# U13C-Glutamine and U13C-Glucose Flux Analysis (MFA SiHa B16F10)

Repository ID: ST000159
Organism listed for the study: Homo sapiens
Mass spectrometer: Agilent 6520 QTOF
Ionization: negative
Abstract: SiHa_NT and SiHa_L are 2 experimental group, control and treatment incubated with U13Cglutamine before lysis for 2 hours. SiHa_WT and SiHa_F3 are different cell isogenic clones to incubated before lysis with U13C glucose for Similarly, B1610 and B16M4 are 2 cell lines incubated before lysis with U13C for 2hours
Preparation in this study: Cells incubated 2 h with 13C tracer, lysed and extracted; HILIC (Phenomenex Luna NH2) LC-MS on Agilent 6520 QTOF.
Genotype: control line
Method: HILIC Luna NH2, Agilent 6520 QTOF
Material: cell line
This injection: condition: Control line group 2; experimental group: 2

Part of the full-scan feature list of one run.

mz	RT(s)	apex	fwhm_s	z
177.042	16	1.8e3	10	-
958.975	16	1.2e3	12	-
435.083	19	1.7e3	94	1
310.901	20	1.1e3	39	-
289.061	21	2.6e3	35	-
212.075	22	1.2e3	23	-
352.855	26	1.1e3	37	-
389.305	28	1.2e3	17	-
234.921	28	1.1e3	42	-
289.058	29	1.9e3	9	-
285.046	29	1.6e3	14	-
263.005	30	2.1e3	12	-
235.182	30	1.3e3	19	-
210.928	35	2.7e3	109	-
253.018	35	1.7e3	85	-
327.026	37	1.2e3	44	-
465.165	38	1.6e3	8	-
249.029	40	2.1e3	8	-
967.999	44	1.9e3	15	-
176.929	44	1.1e3	29	-
406.158	45	1.7e3	37	-
1030.015	45	1.0e3	67	-
177.041	46	2.9e3	83	-
263.007	46	2.1e3	19	-
396.864	48	2.0e3	59	-
285.046	48	1.5e3	19	-
176.982	48	1.4e3	72	-
193.054	49	2.5e3	91	-
235.181	50	1.3e3	71	-
338.896	51	1.0e3	12	-
289.059	52	2.2e3	19	-
337.896	52	1.2e3	14	-
263.007	57	2.1e3	31	-
327.029	58	1.4e3	59	-
227.199	58	1.3e3	7	-
234.924	60	1.1e3	11	-
254.905	60	1.1e3	52	-
465.160	61	2.0e3	36	-
272.101	62	1.2e3	30	-
176.929	63	1.0e3	35	-
212.076	65	1.3e3	43	-
227.202	68	1.8e3	13	-
406.158	69	2.1e3	62	-
337.898	69	1.5e3	45	-
310.900	70	1.2e3	13	-
209.069	70	1.0e3	27	-
266.150	80	1.0e3	32	-
209.068	83	1.1e3	49	-
263.010	84	1.9e3	18	-
289.060	85	2.4e3	48	-
409.242	85	1.0e3	51	-
261.057	88	1.5e3	32	-
209.066	88	1.0e3	28	-
292.890	91	2.2e3	16	-
465.160	92	1.9e3	9	-
272.103	97	1.2e3	23	-
337.898	98	1.4e3	17	-
335.903	100	1.4e3	20	-
418.077	103	1.1e3	88	-
176.929	103	1.1e3	51	-
354.853	104	1.0e3	18	-
599.232	105	1.9e3	95	-
263.007	105	1.9e3	14	-
442.135	105	1.5e3	88	-
388.815	105	1.0e3	20	-
266.152	106	1.0e3	7	-
291.101	113	1.5e3	13	-
345.090	115	3.0e3	18	-
233.046	115	2.2e3	50	-
285.045	115	1.9e3	52	-
138.939	115	1.2e3	13	-
489.287	115	1.0e3	8	-
253.020	116	2.7e3	5	1
177.041	116	2.4e3	36	-
285.047	116	2.0e3	18	-
331.104	116	1.5e3	21	-
141.016	117	3.4e3	35	-
275.106	117	2.6e3	39	-
326.029	117	1.9e3	13	-
361.189	117	1.5e3	22	-
310.901	117	1.5e3	21	-
202.054	117	1.4e3	22	-
347.096	117	1.3e3	25	-
277.121	117	1.2e3	23	-
448.265	117	1.1e3	10	-
388.133	118	1.4e3	18	-
288.909	118	1.2e3	45	-
339.033	118	1.1e3	14	-
377.185	118	1.0e3	22	-
329.092	118	1.0e3	59	-
325.022	119	3.3e3	19	-
274.053	120	2.2e3	21	-
433.288	120	1.9e3	11	-
334.143	120	1.4e3	26	-
258.924	120	1.3e3	7	-
176.982	121	2.1e3	35	-
421.144	121	1.5e3	5	-
248.045	121	1.1e3	13	-
292.891	122	2.8e3	21	-
304.064	122	1.7e3	23	-
389.122	122	1.5e3	21	-
339.036	122	1.0e3	25	-
249.037	123	2.5e3	15	-
327.021	123	1.7e3	13	-
318.149	123	1.5e3	38	-
581.360	123	1.0e3	16	-
234.923	124	1.5e3	15	-
258.921	124	1.0e3	16	-
405.162	125	2.6e3	9	-
447.271	125	1.7e3	27	-
291.104	125	1.3e3	7	-
449.286	126	1.5e3	19	-
221.056	126	1.3e3	10	-
134.972	127	1.3e3	14	-
327.018	127	1.2e3	11	-
61.989	127	1.1e3	36	-
432.263	128	1.6e3	20	-
554.344	128	1.2e3	5	-
494.300	128	1.0e3	10	-
433.292	129	1.7e3	13	-
475.298	129	1.3e3	4	-
254.959	130	1.6e3	23	-
194.939	131	2.9e3	29	-
475.225	131	1.6e3	4	-
289.063	131	1.1e3	7	-
418.250	131	1.0e3	9	-
449.176	132	1.5e3	31	-
461.291	132	1.4e3	15	-
304.170	132	1.1e3	26	-
138.937	132	1.1e3	13	-
281.053	133	1.4e3	30	-
581.368	133	1.2e3	8	-
421.144	134	3.1e3	24	-
174.058	134	2.3e3	41	-
582.355	134	1.5e3	14	-
432.263	134	1.3e3	24	-
263.098	135	2.8e3	37	-
261.126	135	1.5e3	46	-
519.331	135	1.0e3	17	-
459.304	136	1.5e3	8	-
350.306	137	1.6e3	21	-
695.318	137	1.2e3	28	-
607.374	137	1.0e3	15	-
416.268	138	1.9e3	33	-
192.070	138	1.8e3	34	-
168.962	138	1.7e3	28	-
475.299	138	1.5e3	5	-
413.197	139	1.6e3	27	-
428.335	139	1.3e3	30	-
170.027	139	1.3e3	28	-
367.101	139	1.1e3	15	-
385.172	139	1.1e3	22	-
313.082	140	1.7e3	7	-
385.166	140	1.2e3	15	-
115.040	140	1.1e3	23	-
199.092	141	3.2e3	29	-
475.226	141	2.0e3	19	-
423.143	141	1.3e3	23	-
265.113	142	2.8e3	11	1
422.325	142	1.7e3	25	-
150.934	143	2.2e3	27	-
459.312	143	1.6e3	11	-
279.127	143	1.6e3	9	1
793.311	143	1.6e3	15	-
247.045	143	1.3e3	9	-
361.187	143	1.2e3	17	-
256.235	144	1.7e3	23	-
393.278	144	1.3e3	17	-
406.303	144	1.3e3	22	-
85.030	145	1.1e3	22	-
219.174	146	2.7e3	21	-
123.011	147	2.0e3	18	-
329.285	147	1.9e3	20	-
793.306	147	1.7e3	17	-
152.931	147	1.6e3	25	-
794.310	147	1.4e3	17	1
344.171	147	1.3e3	30	-
477.348	147	1.3e3	4	-
206.162	147	1.1e3	26	-
653.533	148	3.5e3	18	1
682.583	148	1.5e3	20	1
281.249	149	3.2e3	18	1
345.282	149	2.0e3	18	-
403.307	149	1.2e3	14	-
684.595	149	1.1e3	16	1
716.591	149	1.1e3	12	1
115.076	149	1.0e3	25	-
405.300	150	3.0e3	21	-
259.112	150	2.4e3	23	-
91.023	150	2.2e3	13	-
401.325	150	2.0e3	11	-
473.382	150	1.9e3	9	1
715.594	150	1.7e3	14	1
253.217	150	1.2e3	14	-
386.818	150	1.1e3	30	-
297.048	151	2.8e3	11	1
617.480	151	2.4e3	11	1
611.360	151	2.1e3	12	-
533.391	151	2.0e3	9	-
225.029	151	1.7e3	6	-
